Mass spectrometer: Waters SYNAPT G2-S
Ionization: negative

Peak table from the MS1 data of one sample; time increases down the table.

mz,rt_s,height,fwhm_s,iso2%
630.8875,32,1.8e2,2,-
242.8721,32,1.8e2,4,-
504.8652,32,1.5e2,2,-
385.8703,32,1.4e2,2,-
426.9244,32,4.1e2,3,-
388.8707,32,3.4e2,2,-
456.8583,32,1.7e2,2,-
243.8788,33,4.5e2,6,-
324.8630,33,2.0e2,4,-
188.9480,33,1.8e2,7,-
453.9231,33,1.6e2,3,-
226.9655,33,1.6e2,4,-
102.9487,33,5.2e2,3,-
376.8859,33,3.9e2,3,-
244.8861,33,3.3e2,3,-
334.8963,33,2.0e2,3,-
210.9497,33,1.9e2,3,-
468.8488,33,1.8e2,2,-
192.9099,33,1.8e2,2,-
158.9098,33,1.1e2,2,-
602.8279,33,4.3e2,4,-
358.8733,33,3.9e2,4,-
376.8831,33,3.1e2,4,-
444.8696,33,2.7e2,4,-
476.8432,33,2.2e2,2,-
407.8474,33,2.1e2,3,-
188.9309,33,1.6e2,3,-
342.8346,33,1.6e2,1,-
379.8188,33,1.5e2,1,-
327.9049,33,1.5e2,1,-
542.8415,33,1.2e2,3,-
534.8405,33,6.5e2,4,-
148.8998,33,5.3e2,6,-
196.9208,33,4.8e2,4,-
238.9311,33,4.1e2,10,-
408.8171,33,3.0e2,1,-
160.8919,33,2.8e2,3,-
536.8347,33,2.5e2,3,-
195.9052,33,2.1e2,9,-
670.8112,33,2.1e2,4,-
136.9085,33,1.6e2,2,-
180.9000,33,1.6e2,3,-
316.8723,33,1.5e2,2,-
465.8441,33,1.4e2,2,-
243.8810,33,4.4e2,2,-
184.8760,33,4.1e2,4,-
340.8342,33,3.3e2,2,-
530.8612,33,2.8e2,3,-
151.9229,33,2.3e2,3,-
388.8369,33,1.6e2,4,-
308.8652,33,1.4e2,1,-
154.9472,33,1.4e2,3,-
548.7725,33,1.3e2,2,-
466.8527,34,6.7e2,4,-
336.8577,34,3.5e2,1,-
145.9309,34,3.5e2,4,-
324.9224,34,2.5e2,2,-
476.8081,34,2.2e2,5,-
604.8257,34,1.9e2,3,-
490.8202,34,1.9e2,2,-
144.9594,34,1.8e2,4,-
620.7890,34,1.6e2,1,-
443.8656,34,1.5e2,3,-
464.8751,34,1.3e2,1,-
272.8824,34,5.2e2,3,-
408.8216,34,4.1e2,2,-
462.8758,34,3.8e2,3,-
306.9175,34,3.1e2,3,-
566.8125,34,2.6e2,2,-
494.9047,34,2.1e2,2,-
634.7974,34,1.7e2,2,-
242.9086,34,1.6e2,3,-
460.8871,34,1.1e2,1,-
148.9189,34,2.4e2,2,-
152.9114,34,1.6e2,2,-
548.8520,34,1.4e2,3,-
600.8466,34,1.2e2,3,-
670.8204,34,3.2e2,1,-
186.8740,34,2.2e2,5,-
422.8383,34,2.1e2,1,-
472.8303,34,1.7e2,2,-
271.8734,34,1.5e2,2,-
568.8031,34,1.4e2,1,-
443.8315,34,1.4e2,1,-
398.2005,35,2.3e2,2,-
530.8644,35,2.3e2,2,-
255.2329,35,2.0e2,2,-
308.8963,35,1.7e2,3,-
161.8935,35,1.5e2,2,-
510.8794,35,2.8e2,2,-
238.9152,35,1.8e2,3,-
226.9098,35,1.7e2,2,-
630.8806,35,1.6e2,2,-
162.8936,35,3.7e2,3,-
237.8705,35,2.5e2,2,-
237.0984,35,2.1e2,2,-
562.8963,35,2.1e2,2,-
224.9129,35,1.7e2,2,-
289.8844,35,4.9e2,1,-
358.9349,35,3.2e2,2,-
